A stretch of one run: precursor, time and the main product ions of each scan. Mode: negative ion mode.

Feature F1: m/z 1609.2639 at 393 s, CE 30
94.284: 100; 127.054: 102
281.245: 96; 283.265: 231
304.238: 529; 333.279: 999
334.284: 206; 454.247: 123
713.857: 147; 797.597: 138
905.861: 120

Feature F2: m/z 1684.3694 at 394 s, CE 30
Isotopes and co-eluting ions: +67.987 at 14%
71.840: 34; 75.529: 42
78.958: 849; 88.557: 37
103.397: 35; 168.043: 767
237.679: 42; 304.251: 267
575.046: 44; 714.248: 56
714.373: 48; 797.654: 999
798.658: 916

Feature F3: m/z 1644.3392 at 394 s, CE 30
78.958: 257; 95.834: 168
168.366: 192; 229.964: 169
267.805: 164; 304.249: 999
711.484: 196

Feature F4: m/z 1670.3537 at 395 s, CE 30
70.910: 97; 78.958: 585
85.373: 81; 87.111: 90
96.370: 113; 124.906: 91
168.042: 391; 263.673: 89
304.259: 510; 445.080: 116
714.405: 151; 777.657: 98
797.650: 876; 798.661: 999

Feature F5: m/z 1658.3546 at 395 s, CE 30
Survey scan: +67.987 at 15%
73.541: 117; 78.958: 999
93.489: 145; 104.224: 124
168.042: 961; 231.804: 153
304.252: 790; 399.071: 126
478.776: 138; 714.287: 131
771.645: 979; 772.636: 681
797.652: 590; 798.660: 544
823.737: 139; 1301.960: 170

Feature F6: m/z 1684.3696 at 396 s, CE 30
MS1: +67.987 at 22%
78.958: 599; 106.061: 111
107.601: 111; 134.597: 109
168.042: 551; 185.791: 118
222.081: 105; 295.527: 120
304.252: 574; 329.788: 122
711.399: 148; 797.657: 999
798.656: 580; 823.681: 121
963.224: 116; 1191.186: 129
1456.708: 166

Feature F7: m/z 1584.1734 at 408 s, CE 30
112.905: 56; 114.687: 55
142.131: 55; 156.650: 74
240.591: 68; 304.226: 122
304.267: 168; 333.280: 999
334.283: 266; 438.926: 71
640.637: 68; 780.591: 95
781.603: 77

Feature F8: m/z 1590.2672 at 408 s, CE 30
75.057: 187; 92.172: 195
100.695: 243; 257.022: 205
283.145: 212; 293.590: 230
304.240: 999; 304.277: 256
333.280: 853; 363.713: 227
616.100: 254; 625.427: 252
711.710: 259; 796.563: 290
1024.357: 247; 1035.382: 239
1158.880: 273; 1231.331: 249

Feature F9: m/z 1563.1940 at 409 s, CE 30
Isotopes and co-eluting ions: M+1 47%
155.225: 75; 156.725: 82
192.280: 78; 242.396: 71
304.237: 360; 333.280: 999
334.285: 93; 473.117: 78
780.599: 243; 781.597: 115

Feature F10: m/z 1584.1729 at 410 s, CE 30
71.633: 72; 165.510: 90
199.785: 85; 243.976: 85
304.261: 390; 333.279: 999
334.284: 445; 482.594: 80
713.547: 93; 780.595: 148
781.593: 115; 1013.464: 93
1140.154: 97; 1175.284: 94

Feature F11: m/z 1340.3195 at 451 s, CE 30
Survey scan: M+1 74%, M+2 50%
155.997: 236; 186.947: 215
304.255: 999; 1054.106: 305
1107.879: 234

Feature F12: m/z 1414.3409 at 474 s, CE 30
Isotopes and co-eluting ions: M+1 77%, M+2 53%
141.524: 225; 145.808: 204
153.579: 182; 154.458: 180
168.153: 214; 170.691: 189
281.640: 200; 304.250: 999

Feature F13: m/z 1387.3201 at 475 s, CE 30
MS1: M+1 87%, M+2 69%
220.772: 159; 277.979: 209
304.239: 999; 1315.845: 236

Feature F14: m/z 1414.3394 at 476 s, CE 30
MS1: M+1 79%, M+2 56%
105.025: 192; 114.895: 175
165.194: 179; 266.305: 176
277.834: 221; 304.246: 999
531.359: 182; 616.578: 204
1107.026: 250; 1406.093: 239

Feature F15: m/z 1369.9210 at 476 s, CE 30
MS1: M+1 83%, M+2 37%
78.958: 212; 152.995: 499
253.217: 970; 279.235: 999
304.231: 599; 1136.378: 159
1369.941: 157

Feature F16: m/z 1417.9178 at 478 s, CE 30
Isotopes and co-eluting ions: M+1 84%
152.995: 229; 253.217: 794
279.233: 999; 304.226: 145
304.260: 275; 820.014: 108
827.426: 147; 1083.207: 112
1272.347: 142

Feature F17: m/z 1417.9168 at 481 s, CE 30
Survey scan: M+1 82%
78.958: 71; 94.057: 42
152.995: 349; 227.978: 52
253.217: 761; 254.943: 57
279.233: 999; 304.233: 183
304.269: 51; 312.841: 47
389.209: 52; 415.225: 75
632.707: 51; 827.422: 165
1123.785: 56; 1417.927: 501

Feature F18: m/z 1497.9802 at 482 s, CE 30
78.958: 371; 152.994: 447
153.839: 64; 198.797: 67
236.998: 66; 279.233: 999
304.234: 306; 415.225: 114
475.751: 71; 712.603: 136
745.481: 69; 747.855: 66
1455.652: 71

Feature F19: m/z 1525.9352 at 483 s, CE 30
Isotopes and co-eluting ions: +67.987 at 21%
90.858: 379; 180.858: 380
253.219: 644; 257.623: 453
279.233: 955; 304.227: 602
304.261: 999; 331.361: 400
711.537: 544; 1229.715: 578

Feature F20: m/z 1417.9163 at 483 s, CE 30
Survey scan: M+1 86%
78.958: 138; 120.869: 101
152.995: 255; 253.218: 457
279.232: 999; 287.028: 139
288.203: 112; 304.239: 466
711.609: 127

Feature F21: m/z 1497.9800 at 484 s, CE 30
78.958: 235; 87.915: 42
152.995: 321; 279.233: 999
279.268: 37; 304.246: 210
329.252: 71; 380.084: 47
415.230: 123; 501.243: 36
695.468: 69; 711.562: 51
719.628: 38; 745.485: 44
943.856: 36

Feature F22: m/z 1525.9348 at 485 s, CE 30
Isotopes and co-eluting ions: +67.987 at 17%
88.301: 203; 92.746: 184
104.065: 209; 117.549: 176
137.002: 217; 253.216: 316
279.231: 721; 304.253: 999
378.162: 181; 420.157: 202
1058.624: 222

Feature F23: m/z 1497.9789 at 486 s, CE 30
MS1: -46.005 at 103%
78.958: 339; 152.995: 391
160.887: 62; 184.994: 49
193.237: 55; 253.180: 74
279.233: 999; 304.251: 311
329.244: 73; 330.060: 63
430.879: 62; 433.234: 66
587.381: 68; 650.874: 70
677.278: 60; 695.464: 212
712.923: 120; 745.479: 84
878.355: 59; 1296.483: 71

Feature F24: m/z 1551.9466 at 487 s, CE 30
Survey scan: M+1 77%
86.267: 128; 110.704: 129
117.514: 117; 211.547: 154
279.233: 999; 304.244: 631
405.181: 153; 631.097: 166
670.798: 156

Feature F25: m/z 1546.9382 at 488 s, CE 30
73.878: 157; 93.951: 186
138.072: 190; 154.037: 189
162.093: 198; 279.232: 252
288.919: 223; 304.253: 999
344.947: 278; 436.989: 193
528.346: 192; 564.748: 207
943.199: 193; 968.684: 198
1522.118: 205

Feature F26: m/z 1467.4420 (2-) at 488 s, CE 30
77.690: 79; 78.958: 135
85.869: 74; 86.860: 75
121.536: 87; 139.725: 81
152.255: 83; 152.994: 101
170.957: 78; 173.811: 90
174.975: 74; 177.703: 74
279.233: 999; 304.242: 394
320.722: 90; 1519.240: 84
1633.894: 83; 1983.789: 102
2114.075: 85; 2334.151: 88

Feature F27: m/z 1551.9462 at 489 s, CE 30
105.733: 232; 106.208: 257
111.276: 256; 135.682: 253
141.982: 247; 145.315: 209
178.269: 238; 238.133: 279
252.387: 273; 279.233: 979
304.226: 999; 304.268: 808
712.889: 487; 907.549: 289

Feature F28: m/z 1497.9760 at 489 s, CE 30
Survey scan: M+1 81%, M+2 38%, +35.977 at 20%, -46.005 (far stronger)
78.958: 328; 124.120: 176
152.995: 344; 279.233: 999
304.231: 569; 304.271: 305
305.247: 166; 307.001: 192
463.884: 177; 711.553: 265
1367.161: 175

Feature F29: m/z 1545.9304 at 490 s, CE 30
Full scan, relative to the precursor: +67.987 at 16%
80.340: 215; 84.815: 202
111.332: 189; 120.649: 202
151.356: 214; 176.300: 226
272.018: 218; 288.920: 264
304.234: 999; 344.946: 512
436.994: 368; 518.911: 272
641.295: 281; 712.637: 307
1150.659: 223

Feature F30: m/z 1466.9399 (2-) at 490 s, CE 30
87.907: 127; 203.389: 128
279.233: 999; 280.236: 153
304.255: 539; 400.808: 114
509.101: 133; 529.963: 117
712.976: 112

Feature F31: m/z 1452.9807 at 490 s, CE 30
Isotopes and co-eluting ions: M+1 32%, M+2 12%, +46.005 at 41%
78.958: 390; 152.996: 471
153.999: 122; 154.999: 118
279.232: 999; 280.237: 851
281.241: 491; 304.240: 654
661.284: 118; 741.717: 124
823.228: 109

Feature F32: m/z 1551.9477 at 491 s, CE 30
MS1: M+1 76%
95.356: 146; 112.722: 138
124.348: 166; 125.633: 140
126.506: 136; 146.352: 139
171.759: 155; 177.477: 140
198.641: 133; 205.996: 148
254.657: 150; 279.233: 999
304.254: 728; 310.555: 131
320.733: 151; 386.411: 141
403.725: 139; 711.527: 204
1035.748: 163; 1469.938: 178

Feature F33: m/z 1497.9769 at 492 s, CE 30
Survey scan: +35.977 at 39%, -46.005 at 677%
78.958: 227; 152.995: 199
212.139: 188; 279.234: 999
304.246: 883; 313.763: 193
431.490: 197

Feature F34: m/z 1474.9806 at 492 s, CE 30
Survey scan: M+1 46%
78.958: 334; 96.010: 44
152.995: 516; 279.234: 999
280.237: 280; 304.248: 273
305.249: 268; 362.763: 53
415.225: 91; 462.154: 60
711.462: 95; 722.472: 75
1175.187: 63; 1474.959: 103

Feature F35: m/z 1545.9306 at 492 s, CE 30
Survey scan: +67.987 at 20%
73.757: 226; 95.693: 243
99.608: 269; 105.617: 279
159.401: 241; 304.223: 308
304.257: 999; 334.451: 244
336.326: 269; 344.565: 251
344.946: 478; 405.376: 291
688.927: 253; 711.515: 369

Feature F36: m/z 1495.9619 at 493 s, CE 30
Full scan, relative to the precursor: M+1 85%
78.958: 102; 152.995: 238
254.945: 79; 279.234: 999
304.260: 193; 305.248: 348
424.895: 74; 522.971: 73
640.845: 70; 711.500: 88
1120.341: 75; 1359.149: 82
1495.971: 123

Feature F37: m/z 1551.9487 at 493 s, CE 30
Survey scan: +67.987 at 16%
70.638: 139; 77.941: 147
85.074: 167; 89.826: 145
90.728: 174; 260.583: 194
279.234: 689; 304.239: 999
713.384: 234; 787.131: 192
1007.320: 181

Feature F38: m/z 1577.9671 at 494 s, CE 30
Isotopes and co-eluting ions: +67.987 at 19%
103.058: 226; 153.927: 228
234.201: 201; 279.232: 438
304.255: 999; 875.167: 261

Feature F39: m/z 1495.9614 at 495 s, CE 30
78.958: 97; 152.995: 234
254.945: 29; 279.233: 999
279.268: 22; 304.260: 40
305.248: 210; 415.226: 94
853.446: 63; 862.622: 20
879.457: 40; 1495.948: 151

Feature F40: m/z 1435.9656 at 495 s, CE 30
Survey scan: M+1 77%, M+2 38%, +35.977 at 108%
71.045: 84; 78.958: 315
152.995: 335; 195.228: 87
252.167: 81; 267.232: 357
279.234: 999; 287.269: 96
304.229: 216; 530.986: 90
683.459: 126; 711.422: 139
925.032: 106; 1006.844: 97

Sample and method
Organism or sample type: Homo sapiens
Instrument: Thermo Q Exactive HF hybrid Orbitrap
Preparation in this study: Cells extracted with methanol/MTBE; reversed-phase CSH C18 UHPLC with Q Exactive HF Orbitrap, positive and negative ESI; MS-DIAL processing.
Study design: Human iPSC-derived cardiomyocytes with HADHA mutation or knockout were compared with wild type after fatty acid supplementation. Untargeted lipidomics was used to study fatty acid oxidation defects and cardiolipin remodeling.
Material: iPSC-derived cardiomyocytes
Mass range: highmz
Genotype: HADHA mutant
Treatment: fatty acid supplementation
Time: 6 days
Method: reversed phase C18, negative mode
Data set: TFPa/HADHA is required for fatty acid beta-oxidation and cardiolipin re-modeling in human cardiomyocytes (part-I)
